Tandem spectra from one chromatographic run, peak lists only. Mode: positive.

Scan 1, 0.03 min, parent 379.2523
#1 105.0734 31
#2 130.1586 33
#3 169.0358 65
#4 171.0154 34
#5 193.0537 474
#6 194.0550 73
#7 195.0508 45
#8 209.0485 1000
#9 210.0517 182
#10 211.0618 218
#11 212.0516 86
#12 222.9509 32
#13 225.0453 38
#14 227.0589 42
#15 232.0707 44
#16 252.9362 30
#17 261.0272 33
#18 277.1475 49
#19 293.1416 197
#20 294.1463 41
#21 295.1517 38
#22 331.2125 33

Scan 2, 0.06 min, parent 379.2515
#1 81.0715 30
#2 161.1357 32
#3 193.0546 365
#4 194.0540 71
#5 195.0507 53
#6 209.0496 1000
#7 210.0480 89
#8 211.0548 95
#9 212.0653 32
#10 225.0427 47
#11 227.0243 36
#12 228.0171 48
#13 293.1406 156
#14 294.1437 57
#15 295.1302 37
#16 295.1548 46
#17 297.1558 35
#18 379.2523 37

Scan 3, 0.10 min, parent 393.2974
#1 67.0566 32
#2 86.0319 34
#3 97.9686 33
#4 109.1138 38
#5 116.9642 95
#6 121.0313 33
#7 122.1068 40
#8 131.0018 35
#9 145.0980 49
#10 149.0238 1000
#11 150.0262 131
#12 167.0314 37
#13 171.0291 35
#14 173.1362 36
#15 193.0566 51
#16 197.0289 48
#17 209.0120 35
#18 209.0482 284
#19 269.1023 37
#20 293.0127 34
#21 293.1420 123
#22 295.1586 44
#23 305.1261 36
#24 307.1336 71
#25 327.1601 167
#26 329.1758 65
#27 347.1863 43
#28 379.2492 58

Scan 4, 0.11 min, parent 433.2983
#1 164.9849 450
#2 179.0003 841
#3 180.0038 247
#4 180.9860 126
#5 181.9839 154
#6 182.9821 129
#7 192.9795 123
#8 194.9957 323
#9 196.9773 234
#10 197.0127 532
#11 197.9716 136
#12 198.9943 282
#13 210.9916 327
#14 213.0080 792
#15 214.0062 148
#16 214.9878 553
#17 229.0018 1000
#18 230.0030 227
#19 230.9811 145
#20 233.0012 162
#21 247.0130 317
#22 265.0964 159
#23 267.0883 249
#24 281.1023 199
#25 283.0817 127
#26 287.2732 174
#27 311.1654 148
#28 327.1679 140

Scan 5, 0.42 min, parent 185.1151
#1 72.9379 93
#2 84.9590 106
#3 85.9652 88
#4 86.9449 96
#5 95.0890 97
#6 97.9688 1000
#7 97.9900 130
#8 98.9627 460
#9 100.9308 174
#10 100.9518 99
#11 113.9633 476
#12 114.9592 279
#13 115.9652 120
#14 116.9500 199
#15 116.9719 847
#16 117.9604 152
#17 118.9440 166
#18 118.9677 419
#19 119.9666 92
#20 123.0395 191
#21 124.0892 125
#22 126.9692 263
#23 132.9775 128
#24 136.9546 127
#25 136.9816 91
#26 141.9591 208
#27 150.9564 117
#28 160.9134 91

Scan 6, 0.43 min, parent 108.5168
#1 72.9371 578
#2 73.0330 239
#3 75.9410 206
#4 78.0868 316
#5 80.9381 284
#6 81.9373 1000
#7 87.0079 266
#8 89.9115 252
#9 89.9388 312
#10 90.9461 482
#11 91.9398 330
#12 96.9431 211
#13 97.9300 252
#14 97.9498 239
#15 98.0108 261
#16 98.8688 252
#17 98.9380 202
#18 99.9485 821
#19 101.9484 211
#20 103.8783 427

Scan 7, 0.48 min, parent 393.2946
#1 116.9623 83
#2 149.0232 1000
#3 150.0249 119
#4 151.9798 73
#5 167.0340 77
#6 169.9947 65
#7 170.9941 54
#8 177.0120 51
#9 193.0505 54
#10 209.0467 176
#11 215.0282 51
#12 225.0477 63
#13 225.1611 52
#14 247.0652 60
#15 248.9008 53
#16 269.0753 58
#17 305.1133 65
#18 307.1314 161
#19 309.1456 72
#20 310.1481 62
#21 311.1638 135
#22 327.1623 187
#23 328.1635 94
#24 329.1776 202
#25 347.1862 283
#26 348.1842 107
#27 365.1991 58
#28 393.2952 185

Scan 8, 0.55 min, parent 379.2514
#1 145.1036 67
#2 160.9893 67
#3 162.0327 92
#4 174.0289 76
#5 174.1350 66
#6 176.0066 70
#7 179.0005 73
#8 193.0522 425
#9 194.0510 108
#10 195.0563 67
#11 199.0538 66
#12 209.0086 93
#13 209.0485 1000
#14 209.0787 77
#15 210.0486 320
#16 211.0543 237
#17 232.0778 81
#18 232.1420 83
#19 250.0904 71
#20 277.1414 118
#21 290.1131 67
#22 293.1404 126
#23 294.1440 156
#24 295.1354 90
#25 295.1606 96
#26 302.0195 71
#27 335.1736 103
#28 350.0987 67

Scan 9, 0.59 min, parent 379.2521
#1 87.9659 57
#2 132.0894 43
#3 133.9764 42
#4 135.0647 44
#5 136.8798 41
#6 137.0100 69
#7 137.1334 43
#8 152.0299 47
#9 169.0352 80
#10 171.1149 42
#11 193.0544 303
#12 194.0507 67
#13 195.0509 42
#14 199.0319 42
#15 201.8661 49
#16 209.0487 1000
#17 210.0502 185
#18 211.0461 140
#19 212.0652 43
#20 225.0437 54
#21 227.0192 59
#22 229.0152 78
#23 251.8941 53
#24 267.9004 42
#25 287.3305 45
#26 293.1454 136
#27 333.0097 44
#28 352.8820 52

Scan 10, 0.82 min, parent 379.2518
#1 84.9637 52
#2 119.0808 39
#3 139.0135 37
#4 151.0188 50
#5 153.0023 51
#6 155.0139 37
#7 169.0316 46
#8 171.1197 39
#9 181.1549 37
#10 184.9878 43
#11 193.0530 437
#12 194.0540 47
#13 195.0309 49
#14 195.0542 49
#15 209.0479 1000
#16 210.0493 295
#17 211.0456 97
#18 211.0619 78
#19 225.0441 37
#20 227.0211 46
#21 232.0789 73
#22 241.0519 40
#23 268.9203 41
#24 277.1476 46
#25 293.1423 247
#26 294.1474 67
#27 295.1535 58
#28 344.8515 46

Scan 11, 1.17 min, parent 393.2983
#1 149.0237 1000
#2 150.0252 117
#3 193.0534 69
#4 209.0484 270
#5 277.1481 47
#6 293.1415 37
#7 311.1616 37
#8 325.1469 36
#9 327.1615 44
#10 347.1884 45
#11 393.2992 43

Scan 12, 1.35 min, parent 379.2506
#1 73.0568 53
#2 86.9838 48
#3 105.0321 65
#4 145.1006 72
#5 152.0224 46
#6 156.0262 45
#7 167.0560 65
#8 169.0189 47
#9 171.1181 61
#10 187.1477 51
#11 193.0543 460
#12 194.0491 118
#13 194.9953 81
#14 195.0497 69
#15 207.0320 46
#16 207.7715 45
#17 208.0390 47
#18 209.0478 1000
#19 210.0500 234
#20 211.0577 103
#21 212.0325 62
#22 213.0622 66
#23 225.0477 94
#24 277.1428 60
#25 293.1398 230
#26 294.1412 93
#27 313.1529 48
#28 379.2514 116

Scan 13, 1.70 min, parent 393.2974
#1 98.1036 40
#2 116.9698 56
#3 121.0304 64
#4 149.0238 1000
#5 150.0280 92
#6 151.0260 54
#7 157.0995 57
#8 164.9850 50
#9 167.0373 75
#10 193.0156 41
#11 193.0564 65
#12 209.0478 256
#13 211.0670 53
#14 239.0748 39
#15 240.0717 37
#16 293.1435 120
#17 305.8980 43
#18 307.1296 46
#19 309.1519 121
#20 311.1664 60
#21 325.1462 44
#22 327.1626 89
#23 329.1836 61
#24 347.1877 125
#25 347.2556 39
#26 348.2157 40
#27 379.2529 48
#28 393.2973 99

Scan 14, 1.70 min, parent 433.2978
#1 98.9837 173
#2 133.1067 217
#3 162.9731 235
#4 164.9839 309
#5 166.9850 263
#6 179.0023 1000
#7 180.0016 208
#8 180.9805 502
#9 195.0012 377
#10 195.9973 175
#11 196.9775 467
#12 197.0104 897
#13 198.9924 294
#14 199.0624 158
#15 210.9916 285
#16 212.9792 235
#17 213.0084 816
#18 214.0069 355
#19 214.9875 645
#20 229.0027 853
#21 230.0034 254
#22 233.0037 312
#23 247.0106 493
#24 267.0919 504
#25 281.0732 164
#26 281.1016 252
#27 347.1834 228
#28 433.2928 217

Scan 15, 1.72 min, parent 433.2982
#1 85.0993 114
#2 164.9846 293
#3 179.0002 1000
#4 179.9977 191
#5 180.9980 139
#6 182.9947 168
#7 184.0883 127
#8 194.9963 528
#9 196.9771 237
#10 197.0116 336
#11 198.0107 127
#12 198.9902 343
#13 210.9936 224
#14 212.9805 113
#15 213.0060 326
#16 214.0062 199
#17 214.9873 408
#18 215.9825 128
#19 228.9997 653
#20 230.0020 133
#21 230.1017 127
#22 231.0117 133
#23 232.9963 202
#24 247.0154 180
#25 248.9900 122
#26 267.0905 245
#27 281.1039 143
#28 433.3006 138

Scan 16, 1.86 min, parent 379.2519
#1 95.0889 41
#2 97.1000 41
#3 133.9532 39
#4 137.1309 40
#5 149.0180 44
#6 157.1047 47
#7 160.9870 41
#8 169.0363 45
#9 189.9691 43
#10 193.0541 356
#11 194.0549 73
#12 195.0052 48
#13 195.0522 40
#14 209.0491 1000
#15 210.0503 182
#16 211.0637 138
#17 225.0421 44
#18 227.0251 47
#19 227.0563 50
#20 229.0089 40
#21 232.0773 76
#22 241.1493 40
#23 251.0836 40
#24 277.1479 57
#25 293.1414 124
#26 294.1395 81
#27 313.1997 52
#28 355.1944 45

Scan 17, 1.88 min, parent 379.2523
#1 110.1087 35
#2 139.0724 35
#3 151.0217 58
#4 179.1781 37
#5 183.0117 36
#6 193.0146 37
#7 193.0538 289
#8 194.0530 93
#9 194.9722 39
#10 195.0484 62
#11 203.0428 36
#12 207.0336 38
#13 209.0492 1000
#14 210.0496 107
#15 210.8699 55
#16 211.0525 54
#17 225.0405 37
#18 227.0179 38
#19 227.0586 49
#20 229.0043 46
#21 229.0543 36
#22 245.0412 38
#23 284.8792 38
#24 293.1434 104
#25 294.1448 63
#26 295.1502 49
#27 336.2170 36
#28 379.2477 60

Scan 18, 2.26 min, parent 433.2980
#1 164.9854 317
#2 178.9995 724
#3 180.9800 328
#4 194.9959 443
#5 195.9964 314
#6 196.9775 239
#7 197.0127 638
#8 198.9585 144
#9 198.9899 390
#10 210.9909 307
#11 211.9933 140
#12 212.9685 168
#13 213.0060 466
#14 214.0059 144
#15 214.9859 479
#16 215.9847 145
#17 216.9810 161
#18 229.0012 1000
#19 230.9805 333
#20 233.2215 138
#21 233.9993 170
#22 247.0146 188
#23 267.0916 328
#24 281.1061 195
#25 283.0816 273
#26 299.0749 138
#27 349.1999 168
#28 433.2995 184

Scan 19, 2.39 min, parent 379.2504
#1 77.0398 44
#2 100.9931 36
#3 118.9657 58
#4 119.9739 40
#5 151.0232 40
#6 161.1332 40
#7 168.9445 37
#8 173.1320 49
#9 178.9989 37
#10 188.9697 38
#11 192.9889 42
#12 193.0532 354
#13 194.0528 58
#14 194.1007 41
#15 207.0763 37
#16 209.0477 1000
#17 210.0470 177
#18 211.0598 139
#19 225.0466 48
#20 227.0222 189
#21 232.0797 63
#22 239.1786 50
#23 277.1451 60
#24 293.1393 147
#25 294.1376 47
#26 295.1600 68
#27 331.2090 48
#28 379.2520 65

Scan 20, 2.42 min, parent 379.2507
#1 105.0792 62
#2 119.0848 44
#3 168.0594 45
#4 170.8231 41
#5 174.1230 42
#6 177.0141 49
#7 188.9725 43
#8 193.0546 426
#9 194.0563 61
#10 204.0800 56
#11 209.0470 1000
#12 210.0485 200
#13 211.0626 219
#14 221.0286 43
#15 225.0644 41
#16 227.0232 98
#17 227.0561 60
#18 229.0192 61
#19 232.0776 48
#20 233.0784 59
#21 239.0699 48
#22 240.1758 54
#23 254.1001 42
#24 255.1850 56
#25 289.1957 43
#26 293.1427 118
#27 327.0495 44
#28 337.3100 43

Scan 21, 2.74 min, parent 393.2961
#1 116.9698 75
#2 121.0334 48
#3 128.9998 37
#4 144.0624 46
#5 149.0235 1000
#6 150.0249 105
#7 156.9562 37
#8 167.0385 38
#9 193.0542 77
#10 206.9384 37
#11 209.0490 137
#12 211.0627 37
#13 229.1948 53
#14 232.0507 43
#15 235.8881 42
#16 281.1801 44
#17 293.1415 125
#18 303.0978 39
#19 308.8772 46
#20 311.1609 65
#21 325.1433 60
#22 327.1572 84
#23 329.1749 41
#24 347.1841 46
#25 348.1972 38
#26 375.8829 39
#27 379.2469 64
#28 393.2943 107

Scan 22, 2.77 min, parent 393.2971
#1 58.9788 40
#2 98.9597 38
#3 115.9730 46
#4 116.9667 41
#5 121.0303 41
#6 137.1351 44
#7 142.0070 38
#8 149.0235 1000
#9 150.0269 168
#10 153.0212 38
#11 167.0327 67
#12 183.0147 41
#13 186.9502 40
#14 193.0540 83
#15 209.0494 340
#16 211.0620 40
#17 215.1893 40
#18 293.1443 51
#19 307.1369 99
#20 307.2408 40
#21 309.1456 42
#22 326.8302 40
#23 327.1530 66
#24 329.1781 81
#25 347.1856 50
#26 350.2209 38
#27 379.2602 44
#28 393.2962 112

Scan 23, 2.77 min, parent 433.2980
#1 170.9634 107
#2 179.0029 1000
#3 180.0003 185
#4 180.9813 209
#5 194.9970 427
#6 196.9749 264
#7 197.0131 349
#8 198.9924 340
#9 210.9908 158
#10 213.0076 349
#11 214.0062 181
#12 214.9868 624
#13 215.0265 115
#14 215.9833 285
#15 216.9979 146
#16 229.0024 579
#17 229.9965 134
#18 230.9862 278
#19 232.9985 121
#20 244.2162 128
#21 247.0135 219
#22 249.0817 216
#23 267.0911 131
#24 281.0988 154
#25 282.1099 149
#26 330.9690 115
#27 395.3679 164
#28 433.2967 219

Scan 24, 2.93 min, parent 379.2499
#1 116.9772 47
#2 117.9576 47
#3 133.1030 50
#4 136.0762 45
#5 149.0514 57
#6 155.0064 51
#7 161.1388 47
#8 161.9719 50
#9 172.8455 46
#10 180.0301 46
#11 193.0545 452
#12 194.0535 66
#13 195.0497 72
#14 200.0602 64
#15 205.0868 45
#16 208.0296 47
#17 209.0483 1000
#18 210.0471 140
#19 211.0525 57
#20 227.0213 75
#21 232.0770 130
#22 261.9235 61
#23 263.2184 65
#24 293.1406 194
#25 294.1442 66
#26 296.1576 58
#27 303.1016 50
#28 331.2151 65

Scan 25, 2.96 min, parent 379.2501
#1 105.0710 38
#2 124.9898 33
#3 151.0199 34
#4 159.1428 31
#5 168.0593 31
#6 185.0036 33
#7 188.9778 31
#8 193.0535 174
#9 194.0569 59
#10 204.0754 47
#11 207.1385 32
#12 209.0478 1000
#13 210.0489 125
#14 211.0457 110
#15 211.0697 47
#16 225.0466 60
#17 227.0229 52
#18 232.0756 34
#19 235.0765 33
#20 250.0864 32
#21 284.9885 34
#22 293.1390 65
#23 295.1508 36
#24 313.2002 38
#25 314.1645 35
#26 342.1611 37
#27 355.2098 52
#28 379.2506 96

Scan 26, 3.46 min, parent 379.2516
#1 73.0484 67
#2 80.9498 76
#3 107.0880 79
#4 123.1213 74
#5 128.9594 59
#6 143.0860 73
#7 164.9227 74
#8 193.0533 400
#9 195.0530 64
#10 199.1464 90
#11 209.0481 1000
#12 210.0490 396
#13 211.0471 102
#14 211.0571 63
#15 213.1647 65
#16 214.0683 55
#17 225.0421 73
#18 227.0214 65
#19 228.1880 63
#20 232.0828 120
#21 233.2184 57
#22 238.8963 60
#23 257.2315 69
#24 261.1520 55
#25 293.1410 174
#26 294.1464 81
#27 295.1507 86
#28 302.9287 56

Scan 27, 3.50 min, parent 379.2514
#1 95.0910 78
#2 100.9513 77
#3 109.1031 62
#4 119.0894 57
#5 123.1191 74
#6 125.0790 66
#7 129.0158 57
#8 149.0501 59
#9 171.0160 97
#10 172.1197 60
#11 173.1382 59
#12 175.1136 68
#13 192.9975 59
#14 193.0251 56
#15 193.0545 242
#16 194.0529 122
#17 195.0493 68
#18 197.1372 71
#19 209.0487 1000
#20 210.0503 128
#21 211.0595 187
#22 232.0751 64
#23 277.1485 64
#24 293.1432 333
#25 295.1367 59
#26 311.1528 61
#27 377.2816 65
#28 379.2520 63

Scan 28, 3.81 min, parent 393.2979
#1 94.0545 30
#2 98.9817 39
#3 105.0712 30
#4 116.0524 38
#5 121.0274 38
#6 128.1119 43
#7 131.0889 30
#8 149.0238 1000
#9 150.0280 69
#10 164.9405 36
#11 173.1346 43
#12 193.0539 64
#13 201.1629 42
#14 209.0453 124
#15 281.1173 42
#16 293.1459 47
#17 309.1515 47
#18 311.1472 46
#19 327.1642 77
#20 329.1735 39
#21 393.2975 135

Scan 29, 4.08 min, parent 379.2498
#1 84.9745 78
#2 95.0834 72
#3 107.0486 92
#4 137.0139 81
#5 141.0760 90
#6 152.0095 150
#7 157.0954 70
#8 169.0347 71
#9 178.9989 118
#10 192.1252 92
#11 192.9803 83
#12 193.0522 493
#13 194.0556 103
#14 202.0401 71
#15 202.0599 74
#16 208.0434 72
#17 209.0484 1000
#18 210.0476 374
#19 211.0577 246
#20 225.0425 105
#21 229.1974 91
#22 232.0745 91
#23 235.0976 71
#24 256.2114 72
#25 277.1458 82
#26 282.8947 77
#27 293.1415 234
#28 338.2083 73

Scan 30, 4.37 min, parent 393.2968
#1 98.9539 30
#2 105.0692 35
#3 121.0312 58
#4 149.0234 1000
#5 150.0267 153
#6 193.0539 81
#7 209.0498 137
#8 293.1387 45
#9 307.1335 32
#10 327.1581 69
#11 347.1836 69
#12 393.2974 144

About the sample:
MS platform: maXis
Sample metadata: method: maXis, positive mode; run type: blank
Data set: 137 Standards maXis No Background Positive
